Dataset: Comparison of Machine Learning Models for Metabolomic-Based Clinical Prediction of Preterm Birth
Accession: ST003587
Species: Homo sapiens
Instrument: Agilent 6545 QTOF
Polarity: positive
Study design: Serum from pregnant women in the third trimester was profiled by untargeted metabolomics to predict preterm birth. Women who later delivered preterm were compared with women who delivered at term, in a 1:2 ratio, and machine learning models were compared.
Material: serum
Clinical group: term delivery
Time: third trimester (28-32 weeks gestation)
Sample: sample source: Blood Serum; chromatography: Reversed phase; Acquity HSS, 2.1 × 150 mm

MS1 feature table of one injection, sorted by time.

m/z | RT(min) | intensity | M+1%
211.057 | 4.71 | 1.4e3 | -
291.080 | 4.71 | 9.2e2 | -
213.073 | 4.72 | 1.8e3 | -
386.203 | 4.72 | 1.4e3 | 25
143.117 | 4.72 | 1.2e3 | -
250.143 | 4.72 | 7.3e2 | -
189.052 | 4.72 | 6.2e2 | -
244.084 | 4.72 | 5.7e2 | -
735.437 | 4.73 | 2.3e3 | -
335.135 | 4.73 | 2.3e3 | 26
774.942 | 4.73 | 1.3e3 | -
143.036 | 4.73 | 9.6e2 | -
369.133 | 4.73 | 6.6e2 | -
671.877 | 4.73 | 5.7e2 | -
719.909 | 4.73 | 1.3e3 | 63
103.054 | 4.73 | 9.7e2 | -
678.393 | 4.73 | 6.4e2 | -
211.131 | 4.73 | 6.0e2 | -
624.370 | 4.74 | 2.9e3 | 31
783.947 | 4.74 | 1.2e3 | 85
587.835 | 4.74 | 7.1e2 | 36
677.397 | 4.75 | 1.5e3 | -
301.161 | 4.75 | 7.7e2 | -
726.414 | 4.75 | 7.2e2 | -
411.496 | 4.75 | 1.6e3 | 66
830.476 | 4.75 | 1.3e3 | -
775.443 | 4.75 | 1.3e3 | 32
219.098 | 4.75 | 9.2e2 | -
323.122 | 4.75 | 7.1e2 | -
597.765 | 4.76 | 2.6e3 | 72
608.756 | 4.76 | 2.6e3 | 52
921.429 | 4.76 | 1.3e3 | -
343.135 | 4.76 | 1.3e3 | -
461.218 | 4.76 | 1.2e3 | 57
616.738 | 4.76 | 1.1e3 | 51
238.143 | 4.76 | 9.0e2 | -
945.563 | 4.76 | 7.5e2 | -
587.334 | 4.76 | 6.7e2 | -
283.114 | 4.76 | 1.0e3 | -
320.463 | 4.76 | 7.7e2 | -
775.945 | 4.77 | 7.5e2 | 55
361.147 | 4.77 | 7.2e2 | -
642.869 | 4.77 | 6.5e2 | 77
451.216 | 4.77 | 5.8e2 | -
525.739 | 4.78 | 3.1e3 | 50
363.477 | 4.78 | 1.7e3 | 60
544.712 | 4.78 | 1.1e3 | 60
830.977 | 4.78 | 1.1e3 | -
536.729 | 4.78 | 1.0e3 | 45
736.439 | 4.78 | 9.2e2 | -
861.492 | 4.78 | 6.8e2 | 66
554.249 | 4.78 | 1.6e3 | 74
253.140 | 4.78 | 9.3e2 | -
495.275 | 4.78 | 7.0e2 | -
307.114 | 4.78 | 6.0e2 | -
653.333 | 4.79 | 2.0e3 | 26
126.091 | 4.79 | 1.3e3 | -
382.484 | 4.79 | 1.1e3 | 61
573.222 | 4.79 | 6.8e2 | 58
255.119 | 4.79 | 2.6e3 | 15
239.088 | 4.79 | 2.0e3 | -
338.161 | 4.79 | 1.6e3 | 31
839.481 | 4.79 | 1.2e3 | -
251.174 | 4.80 | 8.7e2 | -
405.758 | 4.80 | 7.2e2 | -
887.012 | 4.80 | 6.6e2 | -
838.479 | 4.80 | 6.3e2 | 70
698.904 | 4.80 | 5.9e2 | -
391.192 | 4.80 | 2.1e3 | 18
345.150 | 4.80 | 1.7e3 | -
674.251 | 4.80 | 1.1e3 | 62
895.015 | 4.80 | 9.0e2 | -
677.261 | 4.80 | 6.0e2 | 67
655.279 | 4.81 | 3.0e3 | 60
449.837 | 4.81 | 1.5e3 | 77
839.982 | 4.81 | 9.6e2 | -
161.057 | 4.81 | 8.1e2 | -
301.457 | 4.81 | 7.4e2 | -
791.997 | 4.81 | 6.8e2 | -
355.134 | 4.81 | 6.1e2 | -
269.135 | 4.81 | 4.1e3 | 11
864.407 | 4.81 | 3.2e3 | 34
666.270 | 4.81 | 3.1e3 | 64
432.707 | 4.81 | 1.5e3 | 50
451.680 | 4.81 | 9.7e2 | 45
189.050 | 4.81 | 7.3e2 | -
676.668 | 4.81 | 6.0e2 | 107
781.950 | 4.81 | 5.8e2 | 105
306.205 | 4.82 | 3.5e3 | 19
886.512 | 4.82 | 1.1e3 | -
565.226 | 4.82 | 6.9e2 | -
791.797 | 4.82 | 6.5e2 | -
197.078 | 4.83 | 1.2e3 | -
792.198 | 4.83 | 5.9e2 | -
251.124 | 4.83 | 3.6e3 | 16
165.088 | 4.83 | 2.9e3 | -
895.516 | 4.83 | 9.7e2 | 59
122.057 | 4.83 | 9.5e2 | -
391.146 | 4.83 | 7.6e2 | -
257.100 | 4.83 | 6.3e2 | -
613.339 | 4.84 | 2.8e3 | 28
318.164 | 4.84 | 2.7e3 | 22
249.109 | 4.84 | 1.6e3 | -
95.086 | 4.84 | 1.6e3 | -
215.125 | 4.84 | 1.1e3 | -
941.544 | 4.84 | 1.0e3 | 82
788.465 | 4.84 | 8.6e2 | 72
831.478 | 4.84 | 8.5e2 | -
698.403 | 4.84 | 7.8e2 | -
580.344 | 4.84 | 6.3e2 | 57
538.808 | 4.84 | 1.1e3 | 34
151.075 | 4.84 | 1.1e3 | -
886.009 | 4.84 | 9.3e2 | -
141.091 | 4.84 | 5.9e2 | -
224.125 | 4.85 | 1.6e3 | -
123.080 | 4.85 | 1.5e3 | -
203.065 | 4.85 | 1.0e3 | -
263.086 | 4.85 | 9.2e2 | -
837.482 | 4.85 | 6.0e2 | 89
275.124 | 4.85 | 5.8e2 | -
184.133 | 4.85 | 5.7e2 | -
191.067 | 4.85 | 1.4e3 | -
483.274 | 4.85 | 9.9e2 | 58
183.101 | 4.85 | 7.1e2 | -
201.112 | 4.86 | 2.0e3 | -
226.076 | 4.86 | 1.8e3 | -
109.101 | 4.86 | 9.9e2 | -
950.548 | 4.86 | 8.6e2 | 90
140.546 | 4.86 | 6.5e2 | -
137.060 | 4.86 | 1.2e3 | -
273.129 | 4.86 | 6.0e2 | -
172.133 | 4.87 | 2.3e3 | -
355.209 | 4.87 | 1.3e3 | 22
297.179 | 4.87 | 7.7e2 | -
753.937 | 4.87 | 6.2e2 | 97
212.125 | 4.87 | 1.9e3 | -
846.503 | 4.87 | 1.6e3 | 52
247.054 | 4.87 | 1.1e3 | -
957.570 | 4.87 | 1.1e3 | 61
231.122 | 4.87 | 6.2e2 | -
372.225 | 4.88 | 1.0e3 | -
594.843 | 4.88 | 8.9e2 | -
997.579 | 4.88 | 7.8e2 | -
229.104 | 4.89 | 3.6e3 | 11
352.164 | 4.89 | 3.4e3 | 20
360.174 | 4.89 | 2.5e3 | 37
697.360 | 4.89 | 1.1e3 | 39
317.155 | 4.90 | 2.0e3 | -
315.137 | 4.90 | 8.5e2 | -
997.078 | 4.90 | 6.0e2 | -
539.310 | 4.90 | 1.0e3 | -
327.140 | 4.91 | 9.6e2 | -
809.471 | 4.91 | 7.0e2 | -
226.112 | 4.91 | 5.9e2 | -
182.087 | 4.91 | 1.1e3 | -
433.156 | 4.91 | 6.1e2 | -
899.531 | 4.91 | 6.0e2 | -
182.190 | 4.92 | 6.4e2 | -
588.406 | 4.93 | 8.5e2 | -
199.094 | 4.94 | 2.2e3 | -
348.206 | 4.94 | 1.8e3 | -
268.151 | 4.94 | 1.5e3 | -
657.366 | 4.94 | 1.3e3 | -
297.093 | 4.94 | 9.4e2 | -
340.177 | 4.94 | 3.0e3 | 32
217.154 | 4.94 | 2.8e3 | -
486.189 | 4.94 | 1.7e3 | 48
971.371 | 4.94 | 1.5e3 | 43
650.379 | 4.94 | 1.1e3 | -
413.159 | 4.94 | 7.0e2 | -
383.194 | 4.94 | 6.9e2 | -
505.162 | 4.94 | 6.9e2 | 60
435.218 | 4.95 | 1.3e3 | -
594.343 | 4.95 | 1.2e3 | -
345.187 | 4.95 | 8.1e2 | -
705.411 | 4.95 | 1.5e3 | -
132.080 | 4.95 | 6.4e2 | -
337.111 | 4.95 | 6.2e2 | 70
109.064 | 4.96 | 1.1e3 | -
169.086 | 4.96 | 9.3e2 | -
636.370 | 4.96 | 5.7e2 | -
178.086 | 4.96 | 1.0e3 | -
238.143 | 4.96 | 6.2e2 | -
279.180 | 4.97 | 1.1e3 | -
140.094 | 4.98 | 7.9e2 | -
465.265 | 4.99 | 3.5e3 | 19
213.146 | 4.99 | 1.5e3 | -
741.386 | 4.99 | 6.8e2 | -
382.187 | 4.99 | 2.5e3 | 33
649.876 | 4.99 | 1.3e3 | -
742.302 | 4.99 | 1.1e3 | 33
706.413 | 4.99 | 6.1e2 | -
211.131 | 5.00 | 8.8e2 | -
165.088 | 5.00 | 1.1e3 | -
281.098 | 5.00 | 9.6e2 | -
873.015 | 5.00 | 6.1e2 | -
196.094 | 5.01 | 1.3e3 | -
231.122 | 5.01 | 1.9e3 | -
761.447 | 5.01 | 1.1e3 | 54
204.104 | 5.01 | 9.5e2 | -
164.556 | 5.02 | 1.1e3 | -
705.912 | 5.02 | 1.1e3 | -
175.073 | 5.02 | 1.5e3 | -
816.479 | 5.03 | 1.3e3 | 101
372.224 | 5.03 | 6.1e2 | -
362.189 | 5.03 | 3.1e3 | 29
760.945 | 5.03 | 1.2e3 | -
872.514 | 5.03 | 1.2e3 | -
701.390 | 5.03 | 7.7e2 | 41
817.480 | 5.03 | 6.7e2 | -
429.169 | 5.03 | 6.0e2 | -
153.090 | 5.05 | 1.0e3 | -
279.119 | 5.05 | 1.4e3 | -
171.101 | 5.05 | 6.3e2 | -
235.093 | 5.06 | 3.2e3 | 14
111.080 | 5.06 | 1.7e3 | -
114.091 | 5.06 | 1.1e3 | -
181.084 | 5.06 | 3.4e3 | -
361.182 | 5.06 | 2.3e3 | -
392.232 | 5.06 | 1.8e3 | 17
95.085 | 5.06 | 6.5e2 | -
927.547 | 5.07 | 9.5e2 | 98
257.098 | 5.07 | 6.7e2 | -
404.200 | 5.08 | 2.2e3 | 34
199.094 | 5.08 | 2.9e3 | 12
401.176 | 5.08 | 2.0e3 | 20
219.098 | 5.08 | 8.6e2 | -
149.552 | 5.08 | 8.3e2 | -
188.070 | 5.09 | 6.4e2 | -
297.179 | 5.09 | 5.7e2 | -
104.043 | 5.10 | 1.3e3 | -
244.107 | 5.10 | 9.6e2 | -
263.085 | 5.10 | 6.8e2 | -
523.271 | 5.10 | 6.8e2 | -
359.165 | 5.10 | 6.6e2 | -
124.557 | 5.10 | 2.6e3 | -
150.089 | 5.10 | 2.2e3 | -
177.088 | 5.10 | 1.9e3 | -
872.012 | 5.10 | 9.9e2 | -
479.244 | 5.10 | 8.1e2 | -
509.291 | 5.11 | 1.8e3 | 26
221.114 | 5.11 | 1.7e3 | -
212.059 | 5.11 | 1.5e3 | -
257.171 | 5.11 | 1.0e3 | -
983.080 | 5.11 | 7.7e2 | 126
281.173 | 5.11 | 7.0e2 | -
199.130 | 5.11 | 6.3e2 | -
145.070 | 5.11 | 1.6e3 | -
251.184 | 5.12 | 2.5e3 | 13
335.136 | 5.12 | 2.2e3 | 17
384.203 | 5.12 | 1.8e3 | 39
213.146 | 5.12 | 7.6e2 | -
928.547 | 5.13 | 7.0e2 | -
389.213 | 5.13 | 6.0e2 | -
287.145 | 5.15 | 1.5e3 | -
426.213 | 5.16 | 1.5e3 | 34
545.283 | 5.16 | 1.0e3 | 50
167.070 | 5.16 | 7.8e2 | -
663.265 | 5.17 | 1.0e3 | 75
682.238 | 5.17 | 1.0e3 | 75
674.256 | 5.17 | 7.9e2 | 81
109.101 | 5.17 | 7.3e2 | -
247.093 | 5.18 | 6.6e2 | -
269.098 | 5.18 | 4.4e3 | 13
157.133 | 5.18 | 7.1e2 | -
163.549 | 5.18 | 6.6e2 | -
405.207 | 5.19 | 2.1e3 | -
231.146 | 5.19 | 1.4e3 | -
123.057 | 5.19 | 1.2e3 | -
297.179 | 5.19 | 7.8e2 | -
567.798 | 5.20 | 7.5e2 | -
313.125 | 5.20 | 7.4e2 | -
240.120 | 5.21 | 2.3e3 | -
406.215 | 5.21 | 2.1e3 | 28
291.111 | 5.21 | 2.0e3 | -
131.085 | 5.21 | 8.5e2 | -
164.104 | 5.21 | 3.0e3 | 9
267.156 | 5.21 | 1.6e3 | -
553.317 | 5.21 | 1.0e3 | 28
224.126 | 5.21 | 6.5e2 | -
567.297 | 5.22 | 1.2e3 | -
107.512 | 5.22 | 7.0e2 | -
188.083 | 5.23 | 8.6e2 | -
135.044 | 5.23 | 1.1e3 | -
263.125 | 5.23 | 1.0e3 | -
448.226 | 5.23 | 8.2e2 | 54
167.106 | 5.24 | 1.1e3 | -
208.130 | 5.24 | 1.0e3 | -
217.106 | 5.25 | 2.0e3 | -
173.080 | 5.25 | 5.8e2 | -
255.120 | 5.26 | 3.4e3 | -
725.742 | 5.26 | 9.5e2 | 60
455.186 | 5.26 | 5.7e2 | -
589.310 | 5.26 | 1.2e3 | 61
736.732 | 5.26 | 9.1e2 | 71
403.192 | 5.26 | 9.1e2 | -
491.490 | 5.26 | 7.8e2 | -
728.748 | 5.27 | 1.5e3 | 68
428.229 | 5.27 | 8.4e2 | 39
739.739 | 5.27 | 8.1e2 | 87
312.144 | 5.27 | 6.1e2 | -
731.757 | 5.27 | 1.4e3 | 86
130.123 | 5.27 | 1.3e3 | -
742.747 | 5.27 | 5.9e2 | 76
283.114 | 5.28 | 2.8e3 | 13
243.119 | 5.28 | 1.9e3 | -
295.150 | 5.29 | 1.1e3 | -
321.130 | 5.30 | 3.2e3 | 16
470.239 | 5.30 | 5.9e2 | -
227.089 | 5.31 | 1.7e3 | -
383.202 | 5.31 | 1.4e3 | 20
353.119 | 5.31 | 1.1e3 | -
223.072 | 5.31 | 6.2e2 | -
611.323 | 5.32 | 1.2e3 | 63
597.343 | 5.32 | 5.7e2 | -
261.109 | 5.33 | 4.2e3 | 12
327.140 | 5.33 | 2.9e3 | 16
237.109 | 5.33 | 1.7e3 | -
287.125 | 5.33 | 7.0e2 | -
295.114 | 5.33 | 6.0e2 | -
186.148 | 5.35 | 1.3e3 | -
450.240 | 5.35 | 1.1e3 | -
149.044 | 5.35 | 6.0e2 | -
267.156 | 5.36 | 4.0e3 | 14
223.093 | 5.36 | 3.6e3 | -
221.114 | 5.36 | 2.0e3 | -
449.234 | 5.36 | 1.6e3 | -
480.284 | 5.36 | 1.1e3 | -
231.022 | 5.36 | 9.4e2 | -
633.336 | 5.36 | 1.3e3 | 67
227.125 | 5.38 | 3.8e3 | -
171.049 | 5.38 | 1.1e3 | -
293.135 | 5.38 | 9.9e2 | -
215.065 | 5.39 | 2.0e3 | -
265.103 | 5.39 | 1.1e3 | -
218.211 | 5.40 | 2.0e3 | -
362.221 | 5.40 | 1.5e3 | -
447.218 | 5.40 | 1.1e3 | -
153.090 | 5.40 | 9.1e2 | -
209.048 | 5.40 | 8.5e2 | -
331.170 | 5.41 | 1.1e3 | -
655.349 | 5.41 | 1.1e3 | 68
472.255 | 5.41 | 5.9e2 | -
219.098 | 5.42 | 3.3e3 | 16
197.117 | 5.43 | 1.2e3 | -
438.800 | 5.43 | 5.7e2 | 68
630.740 | 5.43 | 3.4e3 | 65
646.709 | 5.43 | 7.8e2 | 58
305.134 | 5.43 | 5.8e2 | -
197.078 | 5.44 | 2.9e3 | -
369.150 | 5.44 | 2.3e3 | 19
641.731 | 5.44 | 1.2e3 | 58
649.713 | 5.44 | 9.8e2 | 58
657.697 | 5.44 | 9.4e2 | 52
127.538 | 5.44 | 7.7e2 | -
652.722 | 5.44 | 7.6e2 | 77
219.060 | 5.44 | 7.5e2 | -
677.864 | 5.44 | 6.2e2 | -
523.307 | 5.45 | 3.6e3 | 21
247.088 | 5.45 | 7.3e2 | -
101.043 | 5.45 | 5.7e2 | -
209.114 | 5.46 | 3.5e3 | 14
163.133 | 5.46 | 2.3e3 | -
493.260 | 5.46 | 1.1e3 | -
355.135 | 5.47 | 1.2e3 | -
677.362 | 5.47 | 8.2e2 | -
494.266 | 5.47 | 7.2e2 | -
221.078 | 5.47 | 9.8e2 | -
241.104 | 5.48 | 1.7e3 | -
279.119 | 5.48 | 1.6e3 | -
223.169 | 5.48 | 2.4e3 | 16
241.203 | 5.48 | 1.7e3 | 29
359.007 | 5.48 | 1.4e3 | -
313.125 | 5.48 | 6.4e2 | -
123.080 | 5.50 | 1.2e3 | -
191.067 | 5.50 | 3.7e3 | 12
699.375 | 5.50 | 7.1e2 | -
309.166 | 5.51 | 1.5e3 | 22
235.093 | 5.51 | 9.4e2 | -
171.101 | 5.52 | 2.1e3 | -
125.541 | 5.52 | 1.4e3 | -
415.162 | 5.52 | 1.4e3 | 26
125.096 | 5.52 | 1.1e3 | -
421.179 | 5.52 | 1.0e3 | -
165.067 | 5.52 | 1.0e3 | -
291.179 | 5.52 | 9.6e2 | -
135.048 | 5.52 | 8.7e2 | -
284.056 | 5.52 | 8.2e2 | -
259.118 | 5.52 | 8.2e2 | -
283.049 | 5.52 | 7.9e2 | -
335.143 | 5.52 | 7.1e2 | -
282.205 | 5.52 | 6.5e2 | -
227.059 | 5.52 | 4.1e3 | 10
227.125 | 5.52 | 2.5e3 | 15
208.085 | 5.52 | 2.4e3 | 23
139.006 | 5.52 | 1.9e3 | -
268.085 | 5.52 | 1.3e3 | -
180.033 | 5.52 | 1.1e3 | -
491.244 | 5.52 | 9.3e2 | -
95.085 | 5.52 | 7.5e2 | -
